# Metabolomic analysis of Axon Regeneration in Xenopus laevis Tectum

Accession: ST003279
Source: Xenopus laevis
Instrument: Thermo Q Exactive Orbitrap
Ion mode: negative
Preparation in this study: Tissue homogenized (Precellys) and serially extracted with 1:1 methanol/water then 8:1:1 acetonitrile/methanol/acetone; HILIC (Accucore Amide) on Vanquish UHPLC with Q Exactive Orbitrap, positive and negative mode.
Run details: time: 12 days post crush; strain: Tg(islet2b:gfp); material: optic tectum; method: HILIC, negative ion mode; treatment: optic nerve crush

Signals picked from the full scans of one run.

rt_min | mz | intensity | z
1.41 | 224.8034 | 2.4e4 | -
1.41 | 288.0874 | 5.9e3 | -
1.41 | 217.8654 | 5.1e3 | -
1.41 | 243.7553 | 4.6e3 | -
1.46 | 170.8702 | 7.8e4 | -
1.46 | 238.8583 | 1.3e4 | -
1.46 | 179.8633 | 9.6e3 | -
1.46 | 188.9324 | 9.6e3 | -
1.46 | 308.7699 | 8.0e3 | -
1.46 | 238.9317 | 7.0e3 | -
1.46 | 165.9023 | 6.9e3 | -
1.46 | 159.8860 | 6.7e3 | -
1.46 | 131.0354 | 5.7e3 | -
1.46 | 252.0144 | 4.9e3 | -
1.46 | 789.4006 | 4.2e3 | -
1.48 | 178.8149 | 8.3e4 | -
1.48 | 386.0751 | 8.3e4 | 1
1.48 | 128.9586 | 8.0e4 | -
1.48 | 105.9593 | 7.7e4 | -
1.48 | 148.0066 | 7.7e4 | -
1.48 | 309.9587 | 7.5e4 | -
1.48 | 391.1895 | 6.9e4 | 1
1.48 | 176.8167 | 6.8e4 | -
1.48 | 146.9378 | 6.7e4 | -
1.48 | 138.0047 | 6.7e4 | -
1.48 | 173.0845 | 6.6e4 | 1
1.48 | 189.9311 | 6.0e4 | -
1.48 | 107.9927 | 5.7e4 | -
1.48 | 191.8547 | 5.5e4 | -
1.48 | 129.9749 | 5.3e4 | -
1.48 | 248.9606 | 5.3e4 | -
1.48 | 135.9701 | 5.2e4 | -
1.48 | 182.8962 | 5.1e4 | -
1.48 | 125.8992 | 5.0e4 | -
1.48 | 256.0497 | 4.7e4 | -
1.48 | 166.8325 | 4.2e4 | -
1.48 | 214.8797 | 3.9e4 | -
1.48 | 244.8069 | 3.7e4 | -
1.48 | 345.1838 | 3.7e4 | -
1.48 | 328.1282 | 3.5e4 | 1
